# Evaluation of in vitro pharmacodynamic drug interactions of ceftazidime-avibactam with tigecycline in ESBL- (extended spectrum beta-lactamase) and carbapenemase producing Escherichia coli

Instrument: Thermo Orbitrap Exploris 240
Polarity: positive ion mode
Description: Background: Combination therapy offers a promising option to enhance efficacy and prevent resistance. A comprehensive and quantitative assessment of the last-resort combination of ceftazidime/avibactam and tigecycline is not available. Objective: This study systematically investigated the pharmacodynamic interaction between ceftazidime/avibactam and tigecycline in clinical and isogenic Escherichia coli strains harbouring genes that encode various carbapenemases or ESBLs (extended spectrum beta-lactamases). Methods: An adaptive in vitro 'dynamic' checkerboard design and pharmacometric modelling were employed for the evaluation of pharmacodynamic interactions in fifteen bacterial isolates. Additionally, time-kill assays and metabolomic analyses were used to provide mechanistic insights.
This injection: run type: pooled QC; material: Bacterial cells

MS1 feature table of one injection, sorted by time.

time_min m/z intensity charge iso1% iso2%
14.69 240.0501 5.4e5 - - -
14.69 257.0532 5.3e5 - - -
14.71 166.0861 3.0e6 - - -
14.71 291.1661 1.0e6 1 14 -
14.71 225.1444 5.6e5 - - -
14.72 86.0963 4.0e6 - - -
14.74 494.2459 8.0e5 2 38 -
14.74 471.3287 5.2e5 1 24 -
14.75 828.4017 8.4e5 2 83 -
14.75 503.3185 8.0e5 1 29 -
14.75 427.0951 7.7e5 1 16 -
14.75 402.2094 6.3e5 1 16 -
14.75 287.0637 5.1e5 - - -
14.77 275.1713 3.3e6 1 10 -
14.77 303.1773 2.4e6 1 12 -
14.77 252.1630 5.9e5 2 21 -
14.79 510.2159 5.3e5 - - -
14.80 316.6897 2.4e6 2 26 -
14.80 388.2917 1.1e6 1 23 -
14.82 248.1603 4.1e6 1 11 -
14.82 480.5734 6.4e5 3 48 -
14.82 632.3719 5.3e5 1 30 -
14.85 573.2887 6.1e5 1 30 22
14.86 290.1457 5.6e6 1 10 -
14.86 262.1397 4.6e6 1 12 -
14.86 719.8543 1.9e6 2 75 -
14.86 287.1481 8.4e5 2 23 -
14.86 433.2038 7.3e5 1 14 -
14.88 132.1018 4.7e6 - - -
14.88 86.0963 3.7e6 - - -
14.88 294.6766 6.1e5 2 30 -
14.89 416.2978 1.9e6 1 19 -
14.89 208.6526 1.7e6 2 18 -
14.89 374.2760 1.4e6 1 21 -
14.89 480.2392 1.0e6 - - -
14.89 84.0806 9.5e5 1 7 -
14.91 217.1182 1.1e6 1 10 -
14.91 235.1422 7.0e5 - - -
14.91 377.1665 6.4e5 1 16 -
14.91 119.1177 6.3e5 - - -
14.91 405.1978 5.8e5 1 17 -
14.92 431.2358 6.2e5 1 16 -
14.94 445.3131 6.6e5 1 22 -
14.95 84.0807 6.7e5 1 10 -
14.95 513.2720 5.9e5 2 54 -
14.97 289.1617 7.2e5 1 13 -
14.98 261.1556 1.0e6 1 11 -
14.98 390.2094 5.4e5 1 15 -
15.00 361.1828 2.2e6 1 14 -
15.05 86.0963 3.5e6 - - -
15.05 436.7327 9.0e5 2 44 -
15.06 333.1766 6.1e5 1 16 -
15.11 281.1513 8.4e5 1 9 -
15.11 434.1767 7.7e5 1 17 -
15.11 315.7001 7.3e5 2 27 -
15.11 84.0807 7.2e5 - - -
15.11 74.0599 5.3e5 - - -
15.12 187.1076 1.4e6 1 9 -
15.15 174.1348 3.9e6 1 8 -
15.17 104.0705 8.8e5 - - -
15.17 391.1822 6.3e5 1 19 -
15.17 363.1873 6.1e5 1 15 -
15.19 325.1604 9.6e5 1 13 -
15.20 555.2884 6.9e5 2 53 -
15.22 84.0806 6.0e5 - - -
15.22 290.1457 5.7e5 1 11 -
15.26 194.6495 1.6e6 - - -
15.26 732.3522 9.7e5 2 63 -
15.28 150.0582 1.6e6 - - -
15.28 104.0705 8.6e5 1 7 -
15.28 488.5710 7.8e5 3 75 -
15.31 86.0963 3.3e6 - - -
15.31 146.1287 2.6e6 1 8 -
15.31 473.3444 1.4e6 1 26 4
15.31 84.0807 6.9e5 - - -
15.37 262.1509 1.0e6 1 8 -
15.37 494.2462 8.3e5 2 50 -
15.37 499.7542 7.3e5 2 42 -
15.37 489.3393 6.8e5 1 31 -
15.39 517.3342 2.0e6 1 27 5
15.39 90.0548 1.8e6 - - -
15.40 259.1708 5.7e5 2 28 -
15.42 383.2401 1.8e6 1 18 -
15.42 150.0582 1.5e6 - - -
15.42 528.7751 5.6e5 2 46 -
15.42 222.6557 5.6e5 2 19 -
15.43 72.0807 1.6e6 - - -
15.45 86.0963 3.2e6 - - -
15.45 436.7146 8.4e5 2 42 -
15.45 433.2293 6.2e5 1 24 -
15.46 234.1448 3.4e6 1 9 -
15.46 555.2640 7.8e5 3 71 -
15.46 703.0183 7.4e5 - - -
15.46 703.6869 4.9e5 - - -
15.52 462.2564 1.9e6 2 46 -
15.54 273.0481 1.1e6 1 8 -
15.54 703.3525 7.3e5 - - -
15.54 558.2752 5.5e5 2 52 -
15.54 832.3919 5.2e5 - - -
15.56 86.0963 2.9e6 - - -
15.56 215.6478 1.7e6 2 20 -
15.56 208.6525 7.9e5 2 24 -
15.59 147.1127 2.6e6 - - -
15.59 416.2978 1.1e6 1 21 -
15.59 381.2243 1.0e6 1 18 -
15.60 150.0581 1.6e6 - - -
15.65 547.2907 8.8e5 2 58 -
15.65 557.2854 5.0e5 2 73 -
15.66 293.1354 6.0e5 1 16 -
15.68 618.8067 8.3e5 2 63 -
15.68 250.1218 5.8e5 1 10 -
15.69 582.2987 4.4e6 2 60 -
15.71 86.0963 3.0e6 - - -
15.71 704.8489 6.4e5 2 71 -
15.73 150.0581 1.5e6 - - -
15.74 90.0548 1.9e6 - - -
15.74 410.2735 5.8e5 1 22 -
15.76 186.1361 5.4e6 2 21 -
15.77 402.2820 2.8e6 1 15 -
15.79 201.6446 1.5e6 2 19 -
15.80 166.0861 2.8e6 - - -
15.80 458.7275 5.1e5 2 45 -
15.82 72.0806 1.5e6 - - -
15.83 150.0581 1.6e6 - - -
15.86 72.0806 1.4e6 - - -
15.90 518.7798 5.3e5 - - -
15.93 526.2977 4.1e6 1 26 4
15.94 263.6526 9.6e5 2 30 -
15.94 271.6613 6.5e5 2 26 -
15.96 147.1126 2.5e6 - - -
15.99 179.1283 5.6e6 2 23 -
15.99 166.0861 2.9e6 - - -
15.99 90.0548 2.1e6 - - -
15.99 70.0650 1.9e6 - - -
15.99 150.0582 1.7e6 - - -
15.99 246.1810 1.5e6 1 13 -
15.99 396.2578 1.1e6 1 17 -
15.99 747.5440 7.5e5 1 37 -
15.99 483.2614 5.6e5 1 21 -
16.00 375.2729 1.6e6 - - -
16.00 84.0806 6.0e5 - - -
16.02 381.2241 2.4e6 1 21 -
16.02 191.1157 7.3e5 2 28 -
16.03 461.3078 7.5e5 1 22 -
16.05 132.1017 4.5e6 - - -
16.05 150.0581 1.5e6 - - -
16.05 225.1443 6.6e5 - - -
16.11 72.0806 1.5e6 - - -
16.17 201.6447 4.7e6 2 17 -
16.17 86.0963 2.8e6 - - -
16.19 284.1715 2.1e6 1 11 -
16.22 413.2142 5.5e5 1 20 -
16.24 192.0865 1.2e6 1 9 -
16.24 234.0607 5.3e5 1 10 -
16.25 461.3080 9.3e5 1 22 -
16.28 243.1506 5.2e5 2 22 -
16.30 150.0582 1.4e6 - - -
16.30 369.1259 7.6e5 1 13 10
16.31 147.1127 2.0e6 - - -
16.31 674.8385 1.0e6 2 66 -
16.33 86.0963 2.7e6 - - -
16.33 309.1717 8.3e5 2 29 -
16.34 166.0861 2.5e6 - - -
16.36 388.2916 1.2e6 1 21 -
16.37 70.0649 1.6e6 - - -
16.37 433.2291 5.9e5 1 22 -
16.40 229.1477 7.3e5 2 21 -
16.42 312.1776 4.4e6 1 14 -
16.42 156.5924 1.4e6 2 11 -
16.47 150.0582 1.5e6 - - -
16.47 173.1339 8.3e5 2 19 -
16.48 372.2603 5.4e5 1 17 -
16.53 447.2348 3.5e6 1 25 3
16.53 70.0650 1.8e6 - - -
16.56 438.2709 1.0e6 - - -
16.59 374.2759 5.3e6 1 17 2
16.62 86.0963 2.8e6 - - -
16.62 150.0582 1.5e6 - - -
16.62 266.1610 1.2e6 1 14 -
16.62 285.1688 9.1e5 1 10 -
16.64 70.0650 1.7e6 - - -
16.65 132.1017 4.3e6 - - -
16.65 166.0861 2.7e6 - - -
16.65 147.1127 1.8e6 - - -
16.67 413.2141 1.9e6 1 16 -
16.67 207.1107 5.8e5 2 20 -
16.74 110.0086 3.9e6 1 4 14
16.74 265.0154 2.1e6 1 23 28
16.74 128.0191 1.6e6 1 11 13
16.74 241.9995 1.6e6 1 23 27
16.74 223.9889 1.4e6 1 25 29
16.74 169.0456 1.4e6 1 5 15
16.74 123.0402 1.2e6 1 15 15
16.74 337.9691 5.1e5 - - -
16.77 86.0963 2.5e6 - - -
16.77 72.0806 1.3e6 - - -
16.90 153.0326 1.1e6 - - -
16.91 70.0650 1.6e6 - - -
16.93 166.0861 2.3e6 - - -
16.96 207.1163 6.5e5 2 18 -
